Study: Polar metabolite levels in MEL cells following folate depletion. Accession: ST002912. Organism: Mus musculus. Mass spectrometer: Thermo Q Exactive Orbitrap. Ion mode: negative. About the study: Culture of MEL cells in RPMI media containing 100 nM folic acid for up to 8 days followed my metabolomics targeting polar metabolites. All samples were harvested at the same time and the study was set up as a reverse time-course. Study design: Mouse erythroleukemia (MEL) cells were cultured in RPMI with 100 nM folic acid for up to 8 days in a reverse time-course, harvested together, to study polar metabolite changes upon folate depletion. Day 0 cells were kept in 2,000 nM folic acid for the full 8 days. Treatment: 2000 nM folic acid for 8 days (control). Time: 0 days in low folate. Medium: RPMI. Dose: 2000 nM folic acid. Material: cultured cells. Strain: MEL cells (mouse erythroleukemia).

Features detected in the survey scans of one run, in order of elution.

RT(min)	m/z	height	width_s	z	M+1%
19.75	864.532	5.5e4	6	-	-
19.75	360.838	4.4e4	13	-	-
19.75	224.890	3.7e4	17	-	-
19.78	442.784	2.5e5	13	-	-
19.78	536.705	2.1e5	14	-	-
19.78	282.889	1.7e5	19	-	-
19.78	238.898	1.2e5	14	-	-
19.78	202.941	9.3e4	20	-	-
19.78	604.677	9.2e4	10	-	-
19.78	740.593	9.0e4	10	-	-
19.78	160.956	9.0e4	32	-	-
19.78	123.902	8.8e4	41	-	-
19.78	116.954	8.3e4	17	-	-
19.78	742.592	5.0e4	12	-	-
19.78	184.936	4.9e4	26	-	-
19.78	542.739	3.8e4	12	-	-
19.78	138.996	2.9e4	9	-	-
19.80	618.654	2.4e5	16	-	-
19.80	116.964	2.4e5	38	-	-
19.80	98.949	1.1e5	6	-	-
19.80	194.909	8.8e4	16	-	-
19.80	522.730	8.6e4	12	-	-
19.80	382.845	8.4e4	17	-	-
19.80	702.637	8.2e4	10	-	-
19.80	720.609	6.5e4	16	-	-
19.80	878.508	6.4e4	7	-	-
19.80	436.791	5.3e4	25	-	-
19.80	376.801	4.5e4	16	-	-
19.80	108.046	4.1e4	9	-	-
19.80	418.822	4.1e4	25	-	-
19.80	112.963	3.1e4	14	-	-
19.80	220.997	2.9e4	9	-	-
19.83	580.697	2.7e5	13	1	12
19.83	318.865	1.3e5	20	-	-
19.83	236.919	1.2e5	14	-	-
19.83	680.656	1.1e5	9	-	-
19.83	538.703	9.5e4	14	-	-
19.83	718.612	8.5e4	16	-	-
19.83	484.736	5.9e4	16	-	-
19.83	261.910	5.8e4	20	-	-
19.83	818.568	5.6e4	10	-	-
19.83	135.046	5.6e4	26	-	-
19.83	896.478	5.6e4	17	-	-
19.83	600.666	5.3e4	22	-	-
19.83	341.822	5.0e4	16	-	-
19.83	504.784	4.9e4	14	-	-
19.83	324.857	4.8e4	33	-	-
19.83	198.924	3.7e4	23	-	-
19.83	244.894	3.6e4	25	-	-
19.85	117.963	4.6e5	16	-	-
19.85	161.953	3.6e5	35	-	-
19.85	596.670	3.5e5	20	1	11
19.85	118.964	3.3e5	16	-	-
19.85	116.963	2.5e5	31	-	-
19.85	620.653	1.4e5	14	-	-
19.85	158.971	1.3e5	35	-	-
19.85	285.855	1.3e5	14	-	-
19.85	116.966	1.3e5	22	-	-
19.85	396.798	1.0e5	28	-	-
19.85	116.917	1.0e5	35	-	-
19.85	362.797	9.8e4	19	-	-
19.85	116.993	9.3e4	23	-	-
19.85	756.570	9.3e4	12	-	-
19.85	141.974	9.1e4	33	-	-
19.85	203.909	9.1e4	14	-	-
19.85	658.672	8.9e4	19	-	-
19.85	150.947	8.2e4	35	-	-
19.85	280.851	7.4e4	25	-	-
19.85	856.525	7.3e4	14	-	-
19.85	522.756	6.6e4	17	-	-
19.85	97.984	5.9e4	36	-	-
19.85	100.965	5.1e4	30	-	-
19.85	236.740	4.4e4	28	-	-
19.85	160.882	3.6e4	29	-	-
19.85	682.654	3.4e4	14	-	-
19.85	696.599	3.4e4	16	-	-
19.85	116.950	3.2e4	32	-	-
19.85	556.678	3.1e4	12	-	-
19.85	876.498	3.1e4	9	-	-
19.85	114.926	2.9e4	31	-	-
19.85	154.851	2.5e4	26	-	-
19.87	458.758	4.7e5	20	1	8
19.87	240.858	3.4e5	23	-	-
19.87	634.628	2.8e5	19	-	-
19.87	162.954	2.1e5	32	-	-
19.87	552.679	1.7e5	19	-	-
19.87	296.825	1.5e5	22	-	-
19.87	236.852	1.4e5	23	-	-
19.87	158.912	1.1e5	16	-	-
19.87	558.715	9.9e4	23	-	-
19.87	736.584	9.6e4	17	-	-
19.87	698.628	7.0e4	17	-	-
19.87	380.824	6.8e4	23	-	-
19.87	236.878	6.3e4	13	-	-
19.87	674.621	5.6e4	22	-	-
19.87	303.827	5.3e4	14	-	-
19.87	858.524	4.8e4	19	-	-
19.87	119.961	4.4e4	22	-	-
19.87	90.936	4.3e4	16	-	-
19.87	120.962	3.6e4	28	-	-
